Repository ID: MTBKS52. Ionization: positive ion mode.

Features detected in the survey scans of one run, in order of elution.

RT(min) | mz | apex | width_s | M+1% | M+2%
11.47 | 100.508 | 3.5e1 | 32 | - | -
11.47 | 337.279 | 2.0e1 | 5 | - | -
11.47 | 543.233 | 1.2e1 | 4 | - | -
11.47 | 515.325 | 7.1e0 | 3 | - | -
11.47 | 163.991 | 6.1e0 | 4 | - | -
11.48 | 112.519 | 1.6e1 | 3 | - | -
11.48 | 117.955 | 1.1e1 | 6 | - | -
11.48 | 141.000 | 1.5e1 | 8 | - | -
11.48 | 145.929 | 1.0e1 | 5 | - | -
11.49 | 452.246 | 2.4e1 | 4 | - | -
11.49 | 130.006 | 1.1e1 | 3 | - | -
11.50 | 154.996 | 1.7e1 | 5 | - | -
11.50 | 507.254 | 1.4e1 | 3 | - | -
11.50 | 125.964 | 6.1e0 | 6 | - | -
11.51 | 186.960 | 2.7e1 | 5 | - | -
11.51 | 259.211 | 9.1e0 | 3 | - | -
11.52 | 333.244 | 4.7e1 | 3 | - | -
11.52 | 460.284 | 1.2e1 | 7 | - | -
11.52 | 159.968 | 9.1e0 | 5 | - | -
11.53 | 110.524 | 6.1e0 | 6 | - | -
11.53 | 117.960 | 1.2e1 | 4 | - | -
11.53 | 617.245 | 1.0e1 | 5 | - | -
11.53 | 534.225 | 8.1e0 | 4 | - | -
11.54 | 354.273 | 5.0e1 | 4 | - | -
11.54 | 560.372 | 3.0e1 | 8 | - | -
11.54 | 241.878 | 1.5e1 | 4 | - | -
11.55 | 507.277 | 1.8e1 | 6 | - | -
11.55 | 505.260 | 1.7e1 | 4 | - | -
11.55 | 311.031 | 1.4e1 | 4 | - | -
11.55 | 412.211 | 1.3e1 | 3 | - | -
11.56 | 128.950 | 2.0e1 | 3 | - | -
11.56 | 112.520 | 1.5e1 | 5 | - | -
11.56 | 570.251 | 8.3e0 | 6 | - | -
11.57 | 184.984 | 3.0e1 | 8 | - | -
11.57 | 336.265 | 2.6e1 | 6 | - | -
11.57 | 112.963 | 9.1e0 | 6 | - | -
11.58 | 633.198 | 1.8e1 | 13 | - | -
11.58 | 469.229 | 5.0e1 | 12 | - | -
11.58 | 337.273 | 3.9e1 | 4 | - | -
11.59 | 333.239 | 4.5e1 | 4 | - | -
11.59 | 538.304 | 2.6e1 | 7 | - | -
11.59 | 569.234 | 2.3e1 | 6 | - | -
11.59 | 559.175 | 1.3e1 | 5 | - | -
11.60 | 452.244 | 2.2e1 | 3 | - | -
11.60 | 423.278 | 8.1e0 | 4 | - | -
11.61 | 580.276 | 1.8e1 | 4 | - | -
11.61 | 111.984 | 1.1e1 | 6 | - | -
11.62 | 113.015 | 2.1e1 | 14 | - | -
11.62 | 154.965 | 1.3e1 | 5 | - | -
11.63 | 452.235 | 2.7e1 | 2 | - | -
11.63 | 171.997 | 6.1e0 | 4 | - | -
11.64 | 130.008 | 1.4e1 | 6 | - | -
11.65 | 505.242 | 6.4e0 | 5 | - | -
11.66 | 497.315 | 3.1e1 | 2 | - | -
11.66 | 543.288 | 1.1e1 | 4 | - | -
11.67 | 533.359 | 1.8e1 | 4 | - | -
11.67 | 463.144 | 5.1e0 | 6 | - | -
11.68 | 538.297 | 2.6e1 | 5 | - | -
11.68 | 100.013 | 1.7e1 | 7 | - | -
11.68 | 139.021 | 6.1e0 | 3 | - | -
11.69 | 635.199 | 1.7e1 | 7 | - | -
11.69 | 101.072 | 1.7e1 | 7 | - | -
11.69 | 598.307 | 7.1e0 | 8 | - | -
11.69 | 568.221 | 2.9e1 | 3 | - | -
11.69 | 243.215 | 1.3e1 | 5 | - | -
11.70 | 241.878 | 1.4e1 | 4 | - | -
11.71 | 522.285 | 3.4e1 | 3 | - | -
11.71 | 165.983 | 1.0e1 | 4 | - | -
11.72 | 338.302 | 6.4e0 | 4 | - | -
11.72 | 101.011 | 6.1e0 | 3 | - | -
11.73 | 141.960 | 4.7e1 | 8 | - | -
11.73 | 184.984 | 2.8e1 | 5 | - | -
11.73 | 158.007 | 2.2e1 | 9 | - | -
11.73 | 142.992 | 8.6e0 | 5 | - | -
11.74 | 128.951 | 3.5e1 | 9 | - | -
11.74 | 125.960 | 9.1e0 | 4 | - | -
11.75 | 102.011 | 9.6e0 | 5 | - | -
11.75 | 137.969 | 1.1e1 | 4 | - | -
11.76 | 115.965 | 2.4e1 | 34 | - | -
11.77 | 130.965 | 2.3e1 | 9 | - | -
11.77 | 165.999 | 8.0e0 | 6 | - | -
11.77 | 101.014 | 6.1e0 | 2 | - | -
11.78 | 113.013 | 2.2e1 | 12 | - | -
11.78 | 1103.809 | 8.1e0 | 4 | - | -
11.79 | 113.965 | 4.7e1 | 28 | - | -
11.79 | 158.002 | 2.1e1 | 15 | - | -
11.79 | 140.961 | 8.1e0 | 4 | - | -
11.80 | 337.270 | 3.6e1 | 11 | - | -
11.80 | 111.979 | 1.5e1 | 10 | - | -
11.80 | 182.192 | 6.1e0 | 5 | - | -
11.81 | 522.287 | 3.2e1 | 4 | - | -
11.83 | 108.961 | 7.1e0 | 5 | - | -
11.84 | 223.991 | 1.0e1 | 6 | - | -
11.85 | 124.953 | 6.1e0 | 4 | - | -
11.86 | 522.277 | 3.3e1 | 5 | - | -
11.88 | 748.531 | 6.1e0 | 4 | - | -
11.89 | 471.247 | 1.1e1 | 3 | - | -
11.90 | 117.961 | 1.3e1 | 3 | - | -
11.91 | 143.960 | 3.1e1 | 4 | - | -
11.92 | 184.988 | 3.0e1 | 10 | - | -
11.92 | 142.960 | 6.1e0 | 4 | - | -
11.93 | 111.981 | 1.3e1 | 6 | - | -
11.93 | 223.982 | 1.2e1 | 4 | - | -
11.93 | 155.968 | 6.1e0 | 2 | - | -
11.95 | 262.877 | 6.1e0 | 3 | - | -
11.96 | 143.963 | 3.5e1 | 5 | - | -
11.96 | 101.010 | 1.0e1 | 3 | - | -
11.96 | 586.447 | 9.1e0 | 5 | - | -
11.97 | 113.966 | 3.8e1 | 6 | - | -
11.97 | 484.381 | 4.2e1 | 7 | 34 | -
11.97 | 182.190 | 7.1e0 | 4 | - | -
11.98 | 484.389 | 4.4e1 | 5 | 33 | -
11.99 | 445.313 | 3.7e1 | 7 | - | -
11.99 | 242.887 | 7.1e0 | 6 | - | -
11.99 | 125.965 | 6.1e0 | 4 | - | -
12.00 | 366.325 | 3.4e1 | 2 | - | -
12.00 | 114.014 | 8.1e0 | 7 | - | -
12.01 | 357.263 | 5.0e1 | 5 | - | -
12.01 | 498.408 | 1.7e1 | 6 | - | -
12.01 | 137.967 | 1.3e1 | 3 | - | -
12.02 | 112.517 | 2.0e1 | 25 | - | -
12.02 | 410.350 | 3.9e1 | 11 | - | -
12.02 | 159.968 | 1.0e1 | 4 | - | -
12.03 | 379.305 | 4.8e1 | 9 | - | -
12.03 | 165.983 | 1.6e1 | 5 | - | -
12.03 | 153.979 | 9.1e0 | 4 | - | -
12.03 | 178.987 | 6.1e0 | 4 | - | -
12.03 | 282.906 | 6.1e0 | 6 | - | -
12.04 | 130.968 | 2.3e1 | 14 | - | -
12.04 | 322.295 | 1.6e1 | 5 | - | -
12.05 | 358.262 | 1.7e1 | 4 | - | -
12.05 | 178.993 | 1.0e1 | 4 | - | -
12.05 | 142.996 | 1.0e1 | 4 | - | -
12.06 | 424.360 | 5.1e1 | 12 | - | -
12.06 | 139.986 | 4.7e1 | 5 | - | -
12.06 | 128.950 | 2.5e1 | 20 | - | -
12.06 | 291.249 | 2.0e1 | 4 | - | -
12.06 | 144.983 | 1.3e1 | 4 | - | -
12.07 | 101.009 | 9.1e0 | 3 | - | -
12.08 | 145.952 | 2.1e1 | 4 | - | -
12.08 | 579.283 | 1.7e1 | 4 | - | -
12.08 | 512.411 | 1.5e1 | 3 | - | -
12.08 | 416.306 | 8.1e0 | 6 | - | -
12.09 | 143.964 | 3.0e1 | 6 | - | -
12.09 | 489.344 | 1.7e1 | 5 | - | -
12.10 | 111.520 | 3.8e1 | 50 | - | -
12.10 | 110.019 | 2.9e1 | 10 | - | -
12.11 | 484.383 | 4.3e1 | 5 | - | -
12.11 | 445.306 | 4.2e1 | 7 | - | -
12.11 | 468.384 | 2.8e1 | 11 | - | -
12.11 | 415.304 | 2.0e1 | 9 | - | -
12.11 | 130.966 | 1.6e1 | 6 | - | -
12.12 | 100.508 | 4.5e1 | 28 | - | -
12.12 | 454.375 | 3.1e1 | 4 | - | -
12.13 | 445.313 | 4.7e1 | 3 | - | -
12.13 | 336.301 | 4.2e1 | 5 | - | -
12.13 | 402.293 | 1.7e1 | 4 | - | -
12.13 | 100.012 | 1.6e1 | 29 | - | -
12.13 | 397.360 | 1.3e1 | 3 | - | -
12.14 | 440.356 | 5.0e1 | 4 | - | -
12.14 | 366.323 | 4.0e1 | 4 | - | -
12.14 | 410.343 | 3.6e1 | 3 | - | -
12.14 | 115.965 | 3.0e1 | 15 | - | -
12.14 | 579.299 | 1.6e1 | 4 | - | -
12.14 | 425.370 | 1.6e1 | 3 | - | -
12.16 | 158.005 | 2.1e1 | 5 | - | -
12.17 | 114.013 | 7.1e0 | 4 | - | -
12.18 | 349.300 | 1.5e1 | 3 | - | -
12.19 | 184.987 | 4.6e1 | 11 | - | -
12.19 | 143.959 | 3.0e1 | 5 | - | -
12.19 | 101.506 | 9.1e0 | 6 | - | -
12.19 | 110.520 | 7.1e0 | 8 | - | -
12.19 | 523.355 | 2.7e1 | 3 | - | -
12.19 | 241.884 | 1.9e1 | 7 | - | -
12.19 | 243.891 | 1.6e1 | 10 | - | -
12.20 | 349.294 | 1.7e1 | 3 | - | -
12.20 | 379.313 | 1.7e1 | 3 | - | -
12.21 | 371.278 | 2.1e1 | 10 | - | -
12.21 | 130.969 | 1.8e1 | 5 | - | -
12.22 | 130.007 | 1.3e1 | 2 | - | -
12.23 | 112.959 | 9.1e0 | 3 | - | -
12.23 | 305.268 | 7.3e0 | 4 | - | -
12.24 | 140.999 | 2.3e1 | 19 | - | -
12.24 | 100.508 | 4.3e1 | 13 | - | -
12.24 | 579.290 | 2.2e1 | 3 | - | -
12.25 | 141.959 | 4.8e1 | 4 | - | -
12.26 | 186.967 | 3.3e1 | 5 | - | -
12.26 | 223.988 | 1.3e1 | 6 | - | -
12.26 | 396.327 | 7.1e0 | 4 | - | -
12.27 | 113.965 | 4.1e1 | 24 | - | -
12.27 | 113.015 | 1.9e1 | 4 | - | -
12.27 | 256.912 | 6.5e0 | 8 | - | -
12.28 | 128.954 | 2.0e1 | 5 | - | -
12.28 | 410.341 | 9.1e0 | 4 | - | -
12.28 | 101.969 | 6.1e0 | 3 | - | -
12.29 | 146.979 | 8.1e0 | 8 | - | -
12.30 | 130.965 | 1.9e1 | 9 | - | -
12.31 | 111.978 | 1.1e1 | 8 | - | -
12.34 | 433.246 | 9.1e0 | 4 | - | -
12.35 | 138.973 | 9.1e0 | 4 | - | -
